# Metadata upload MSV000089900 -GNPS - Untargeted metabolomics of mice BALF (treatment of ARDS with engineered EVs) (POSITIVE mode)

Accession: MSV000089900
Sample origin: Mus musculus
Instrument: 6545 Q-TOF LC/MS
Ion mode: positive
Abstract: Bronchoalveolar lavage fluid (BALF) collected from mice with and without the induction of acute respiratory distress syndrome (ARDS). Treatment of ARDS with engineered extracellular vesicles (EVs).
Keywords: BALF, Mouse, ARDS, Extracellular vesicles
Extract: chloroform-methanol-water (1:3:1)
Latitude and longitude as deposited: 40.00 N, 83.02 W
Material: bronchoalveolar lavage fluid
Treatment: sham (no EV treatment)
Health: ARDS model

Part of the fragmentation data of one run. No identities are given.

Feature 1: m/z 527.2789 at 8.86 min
129.0676   42
185.1039   37
257.1049   32
463.2517   107
481.2584   51
509.2574   999

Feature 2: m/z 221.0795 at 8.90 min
84.9624   148
90.9784   171
132.9863   81
133.0632   264
152.9759   515
155.9072   293
160.0715   999
160.1288   75
175.0879   315
175.9970   77
189.0035   205
202.9044   68
203.8399   50

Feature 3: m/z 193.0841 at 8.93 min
53.9459   144
54.0477   64
78.9961   211
79.0084   57
84.9609   999
89.0196   365
107.1238   59
116.9613   136
128.9667   231
131.0090   716
139.0064   136
146.9193   33
161.0223   203
174.9748   103
176.1391   368
193.0814   233

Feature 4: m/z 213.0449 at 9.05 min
56.9655   93
125.0961   150
135.0130   71
139.0076   325
149.0308   41
151.0044   38
151.9810   86
153.0211   178
159.0102   38
165.9380   48
167.0590   110
177.0208   186
194.9541   69
195.0336   999
213.0471   35

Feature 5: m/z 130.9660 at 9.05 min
84.9607   999
86.9713   31
102.9390   45
130.9651   749

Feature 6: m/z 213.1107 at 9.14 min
56.9648   125
83.0227   421
84.9579   502
97.0664   415
98.0599   269
119.0082   350
119.0259   52
123.0104   524
134.9909   64
139.0053   999
139.0605   49
177.0173   59
181.0710   698
184.9219   131
195.0324   618
195.0984   235

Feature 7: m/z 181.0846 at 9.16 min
55.0544   49
82.9998   102
84.9602   999
108.0667   84
116.9310   38
116.9862   115
121.0104   159
136.0741   102
150.9658   95
151.0583   50
163.0574   44

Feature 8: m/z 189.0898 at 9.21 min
61.0392   999
61.0815   33
83.0483   321
83.0786   56
91.8589   56
93.0701   486
93.1088   42
126.9578   391
130.9979   146
189.0882   643

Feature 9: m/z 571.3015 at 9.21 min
255.8360   6
497.2237   7
525.2919   16
534.3382   9
535.1459   21
547.9083   24
548.4077   8
553.2789   9
562.0984   7
566.3660   16
566.8579   57
566.9780   6
567.4724   15
567.9950   6
568.8027   58
568.9239   9
569.7144   57
571.2995   999

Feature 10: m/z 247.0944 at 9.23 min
56.9638   246
84.9596   999
117.0439   241
129.0242   84
136.9314   319
139.0076   217
140.9137   333
145.0375   374
152.9967   281
153.0470   472
157.0067   152
158.9266   289
165.0748   83
170.9261   118
173.0459   85
178.9733   138
182.1551   462
182.1812   46
183.0135   179
196.9253   224
197.0516   90
200.9974   399
214.9178   294
232.0005   73
247.0968   681

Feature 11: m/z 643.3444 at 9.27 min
287.2019   21
540.3148   25
617.7772   40
621.6545   41
621.7964   49
629.4790   41
631.1008   31
631.8111   17
632.0647   22
633.4507   40
635.5555   46
636.7078   16
637.8071   13
638.0568   40
638.4377   19
638.6572   41
639.4368   40
639.7251   42
640.0423   14
640.1158   41
640.2233   88
640.3357   59
640.8326   41
640.9087   59
641.0103   43
641.2708   37
641.7286   82
643.3495   999

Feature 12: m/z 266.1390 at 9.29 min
71.0691   60
74.9285   102
75.0456   55
76.9302   83
104.0450   28
179.0582   134
187.9115   131
189.9701   54
192.0948   194
192.1506   14
204.8892   144
209.8692   111
215.9390   166
215.9941   9
216.0095   10
230.9536   12
243.9874   93
266.1367   999

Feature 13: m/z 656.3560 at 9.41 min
439.9139   14
560.0752   27
608.3958   18
646.2631   47
646.4128   5
646.4571   29
646.8629   6
647.1259   48
651.5728   47
652.7559   46
653.2977   95
653.4045   53
653.4777   7
653.7231   48
653.8338   6
654.7282   53
654.8499   53
656.3521   999

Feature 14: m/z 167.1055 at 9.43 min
58.9406   678
58.9815   36
74.9322   284
76.9271   202
84.9589   240
84.9785   43
88.9531   213
90.9682   105
98.9865   69
105.0122   346
106.9761   513
116.9309   74
120.9557   999
120.9966   39
134.9402   389
136.9872   384
148.9164   547
148.9629   93
162.9217   339
167.1029   655

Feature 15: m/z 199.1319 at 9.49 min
61.0388   103
84.9599   47
102.9391   60
105.0300   90
106.9721   86
109.1005   134
109.1218   11
120.9537   134
123.0786   39
124.9403   92
137.0121   7
138.9631   69
152.9058   57
166.9599   31
167.0000   23
180.9736   25
186.8312   15
199.1310   999

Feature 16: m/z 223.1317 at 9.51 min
84.9567   547
84.9817   50
105.0017   628
109.0311   89
121.0855   999
126.9313   653
159.0811   440
169.0487   410
169.0951   35
188.9762   338
189.0035   45
189.0976   51
191.0172   281
191.1017   30
192.9270   77
218.9562   155
219.0599   611

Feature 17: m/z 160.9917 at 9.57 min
52.9407   31
56.9640   186
68.9802   74
70.9811   71
75.0275   83
84.9763   60
104.9923   37
109.0273   41
116.9321   90
116.9551   59
117.0015   999
122.9412   76
129.0108   97
129.0408   58
160.9920   427

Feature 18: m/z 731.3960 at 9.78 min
393.3838   32
652.3927   35
669.4098   53
688.2161   53
690.5936   55
702.6596   56
711.0014   56
714.8101   56
720.6915   57
721.3629   57
722.3954   55
724.2099   55
725.8672   54
726.1769   61
726.5041   56
726.6186   56
727.6750   56
728.5576   117
728.7070   44
729.1567   34
729.7744   58
731.3956   999

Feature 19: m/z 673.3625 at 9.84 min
477.3003   31
516.5949   73
550.7064   53
576.2700   52
600.8607   29
602.4484   71
628.8586   72
640.8817   35
641.4399   73
652.0471   71
660.7255   73
661.0903   70
663.2111   74
667.4181   71
667.9456   71
668.4048   64
668.6989   74
669.3465   36
670.5009   54
670.8221   58
671.0989   71
671.4783   29
671.6842   47
671.8162   224
673.3649   999

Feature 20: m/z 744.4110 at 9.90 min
60.0805   42
231.1349   53
392.2372   36
531.3187   32
599.1594   53
610.7109   46
625.3840   38
667.3633   26
687.3981   46
697.6550   53
713.3964   53
714.0761   53
727.5936   54
731.3968   54
736.8162   27
736.9462   29
737.2572   33
737.8661   53
738.0003   59
739.3019   53
740.0245   62
742.1967   53
742.2891   57
742.3485   64
742.4084   69
742.5649   28
742.8316   58
744.4081   999

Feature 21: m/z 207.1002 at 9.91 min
57.0693   671
84.9565   131
105.0686   282
107.0068   999
126.1237   110
126.1430   34
130.9823   356
133.0618   37
134.9461   40
175.0667   117
189.0450   253

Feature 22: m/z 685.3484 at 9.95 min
567.6852   23
609.1993   15
612.2415   47
654.1448   47
655.9207   17
660.1079   20
666.5877   47
669.2991   47
669.7855   47
676.3772   46
678.9410   47
678.9879   13
679.7811   48
681.3996   18
681.9561   26
683.1859   38
683.3296   47
683.3969   90
683.6808   53
683.8035   22
685.3484   999

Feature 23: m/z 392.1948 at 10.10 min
221.1357   21
347.0673   16
360.0057   6
362.2241   58
363.1875   17
382.7139   20
392.1947   999

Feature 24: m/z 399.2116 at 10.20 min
70.0307   41
265.1295   33
297.1601   27
319.1900   47
383.1982   874
383.3800   26
383.7006   288
384.2006   56
394.8882   56
399.2111   999

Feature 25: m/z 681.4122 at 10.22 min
582.8395   87
595.3387   85
628.4449   84
643.8869   84
646.7296   84
667.5260   85
668.4795   84
669.9034   85
673.8055   86
676.0285   132
676.2883   94
676.5261   84
676.7992   85
677.1870   86
677.2655   96
678.0524   86
678.4745   84
678.6462   169
679.0007   245
679.2014   107
679.2487   133
679.3502   184
679.4035   138
679.4753   132
679.5640   107
679.6432   186
679.8398   96
681.4135   999

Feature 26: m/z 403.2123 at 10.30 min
89.0589   17
133.0867   8
188.1211   13
262.1254   14
276.1592   11
388.2988   6
395.2315   20
403.2118   999

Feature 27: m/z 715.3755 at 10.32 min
585.3351   38
612.7983   37
620.5561   24
662.1074   21
669.6771   25
671.2819   37
673.4182   37
676.9037   16
683.6331   37
698.5776   36
700.2488   38
700.5632   15
701.7382   37
702.3119   23
708.4833   24
709.3582   40
709.8696   38
711.1558   19
712.3129   36
712.5478   36
713.0259   38
713.1332   42
713.3510   37
713.5819   74
713.7094   46
713.8513   18
715.3748   999

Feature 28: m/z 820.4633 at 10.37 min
721.2861   27
726.2338   29
739.2531   29
753.5796   28
803.2869   28
803.9724   29
807.4950   28
808.4996   28
808.6169   37
813.8597   28
815.1636   29
815.7485   28
816.2944   28
816.3376   34
816.5881   33
817.3888   29
817.5273   33
817.6198   31
817.6594   32
818.0680   31
818.1775   38
818.8198   61
820.4639   999

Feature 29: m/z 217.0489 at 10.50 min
97.0290   349
123.0573   608
127.0013   999
137.1291   327
137.1474   45
156.1411   815
189.0370   165

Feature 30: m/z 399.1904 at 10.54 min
193.0717   200
211.0897   554
212.0836   47
217.1575   42
363.1614   52
376.1653   31
381.1769   749
382.1833   51
399.1890   999

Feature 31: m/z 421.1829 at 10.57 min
83.0511   52
125.0953   40
171.0994   49
187.0714   56
209.0491   56
215.0672   80
227.0574   59
233.0764   989
235.0668   72
267.1316   54
272.8648   75
301.1367   38
339.1316   30
339.1836   48
355.1672   35
365.1518   34
383.1666   999
401.1771   252

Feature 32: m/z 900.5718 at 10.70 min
798.6396   79
804.5016   78
841.4993   79
846.8929   81
857.6244   80
864.4212   78
876.5553   79
877.0602   82
883.7907   171
890.9434   81
891.5697   79
894.4698   79
894.9487   80
895.9877   88
896.3051   93
897.0072   93
897.2106   85
897.5092   178
897.5614   86
897.9191   80
898.4642   85
898.9610   80
900.5816   999

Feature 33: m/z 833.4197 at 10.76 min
648.3065   46
663.2671   31
702.5574   31
738.3304   34
776.6666   36
785.9457   44
787.0667   46
806.1038   47
808.0136   35
811.1301   45
812.8531   48
824.5249   46
825.2589   45
827.6576   49
828.1891   46
829.0920   43
830.3172   46
830.3965   50
830.5347   50
830.6132   29
830.8024   54
830.9347   53
831.0162   130
831.5705   137
831.6365   74
831.7737   98
831.8598   58
833.4167   999

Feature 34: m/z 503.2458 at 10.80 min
458.2268   13
480.2440   317
480.7428   101
481.5448   13
503.2449   999

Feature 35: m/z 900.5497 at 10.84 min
133.0866   34
660.4780   41
754.6354   60
775.4636   58
797.2685   67
801.5984   30
830.9355   61
846.7698   60
863.6351   45
877.1541   54
879.1874   59
892.9885   61
894.8165   60
895.4589   32
896.5302   58
897.5672   59
897.9469   59
898.8289   91
898.9177   79
898.9874   38
900.5478   999

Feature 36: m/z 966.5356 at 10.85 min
766.0167   45
783.1838   46
841.7499   45
910.4144   46
913.1138   46
922.3353   46
932.2731   33
940.7679   37
950.4931   47
960.8076   45
962.7041   47
962.8527   39
964.1104   41
964.1441   60
964.2354   90
964.3790   101
964.6609   82
964.7305   128
964.8660   97
964.9993   49
966.5400   999

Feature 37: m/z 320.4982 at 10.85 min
238.1651   59
301.0121   999

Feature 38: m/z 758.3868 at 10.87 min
654.3435   51
695.8586   51
700.8052   51
731.8943   51
734.7737   51
736.4246   51
736.8871   51
738.8137   51
749.1808   51
751.6261   53
753.8472   53
753.9355   57
753.9919   73
755.6068   91
756.4301   60
756.5395   166
756.6461   77
756.8314   66
758.3886   999

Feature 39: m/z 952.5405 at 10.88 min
821.4502   30
827.3741   16
872.8392   29
874.8151   22
889.3425   24
895.4527   28
920.3434   29
935.0659   29
944.9112   30
946.1430   29
946.5566   29
947.8288   24
948.5560   29
948.7366   26
949.7615   27
950.1061   30
950.5965   17
950.9641   60
952.5429   999

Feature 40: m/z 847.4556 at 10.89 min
729.9697   78
788.3736   59
791.9018   79
822.2936   75
827.9164   83
828.6507   77
831.9522   76
832.9576   77
836.5890   78
841.1259   77
842.2741   152
842.9745   78
843.5009   77
844.1202   76
844.3408   92
844.7434   79
844.9779   81
845.1456   84
845.2577   87
845.4420   85
845.5751   95
845.9108   158
847.4517   999

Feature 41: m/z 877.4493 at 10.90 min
443.7459   30
777.6153   39
782.9303   38
788.5308   37
789.7767   38
825.6992   40
833.5490   39
853.1503   32
853.2597   38
855.8795   35
860.9799   42
867.7070   37
868.5161   36
869.5827   37
869.6933   39
873.3548   37
873.9569   38
874.9009   74
875.1133   37
875.2079   39
875.3640   44
875.8098   37
877.4471   999

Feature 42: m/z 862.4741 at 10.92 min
193.1203   17
195.1008   10
689.8384   14
711.6295   23
790.8440   35
808.0433   38
808.1422   8
813.5102   38
813.6033   7
824.8934   39
839.0287   38
839.1042   7
841.1308   11
852.4160   38
852.5236   14
855.4843   27
856.2223   7
857.6849   39
858.8117   20
859.0670   33
859.9403   7
860.2216   38
860.5723   55
860.9431   32
862.4727   999

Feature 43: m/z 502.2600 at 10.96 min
60.0784   69
73.0669   57
75.0433   197
79.0514   102
83.0523   78
87.0443   37
89.0579   235
133.0898   128
171.0334   81
177.0831   59
177.1171   146
177.1419   25
216.1335   126
233.0658   73
259.0784   40
279.1745   26
281.1700   54
391.2314   37
414.2047   28
435.3305   42
458.2329   125
480.2432   101
480.5758   26
481.4223   25
486.2603   112
486.7567   126
493.2670   65
502.2609   999

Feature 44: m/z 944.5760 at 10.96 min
87.0456   19
89.0603   27
175.0949   22
177.1133   18
351.2021   11
353.2147   35
421.2706   8
621.0002   11
805.5070   30
847.9264   40
887.2643   29
915.8259   40
926.9724   40
935.9756   41
936.1288   13
938.1877   8
938.7941   40
940.1865   14
940.2701   45
940.7593   13
941.3824   36
941.8550   39
942.5980   58
942.8544   85
942.9685   10
944.5768   999

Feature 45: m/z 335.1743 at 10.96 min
303.0158   8
323.1820   16
335.1731   999

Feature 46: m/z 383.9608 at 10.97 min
233.1779   10
245.1935   5
330.9261   9
339.6970   10
375.2304   10
378.2875   25
383.9613   999

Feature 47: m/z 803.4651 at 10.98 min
81.0313   17
95.0482   20
125.0956   18
257.1349   37
602.3447   16
682.8380   22
711.9563   38
729.2697   38
734.9690   38
756.3466   25
758.1262   31
768.9842   38
769.0509   49
770.0162   39
788.7742   38
790.1232   38
795.2899   38
795.8267   43
799.8904   25
800.6061   39
801.5594   38
801.5986   56
801.6978   41
801.9517   39
803.4665   999

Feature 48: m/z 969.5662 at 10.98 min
366.2148   10
668.4006   12
777.3055   32
832.5051   48
832.9269   8
833.1378   46
891.3406   26
895.6258   45
900.6044   12
939.5091   21
939.5944   46
960.1775   25
962.9114   46
963.7447   10
964.5761   46
965.7316   9
966.8480   46
967.3032   49
967.4429   84
967.5180   25
967.5940   94
967.7496   91
968.0095   50
969.5645   999

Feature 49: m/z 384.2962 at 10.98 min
83.0471   8
100.0747   11
164.1495   32
227.1743   29
311.7405   11
363.3614   17
377.9571   17
378.2906   21
384.2957   999

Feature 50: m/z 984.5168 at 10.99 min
719.8986   697
721.6967   691
785.9540   687
811.4684   696
813.7082   695
874.3447   698
881.7554   721
898.3604   708
900.8221   460
918.2251   709
920.1701   693
926.6067   709
950.4598   687
969.2242   691
971.4785   700
972.2169   721
972.7383   389
979.1082   601
981.3356   733
981.5587   741
981.6824   732
981.9617   705
982.1234   739
982.3616   654
982.7646   764
982.9341   999

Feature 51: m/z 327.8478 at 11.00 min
89.0578   51
133.0820   14
134.0661   32
145.0172   10
183.8790   9
190.1018   66
190.1411   6
255.1707   19
259.8817   5
276.9156   27
296.1392   8
313.3443   15
327.8468   999
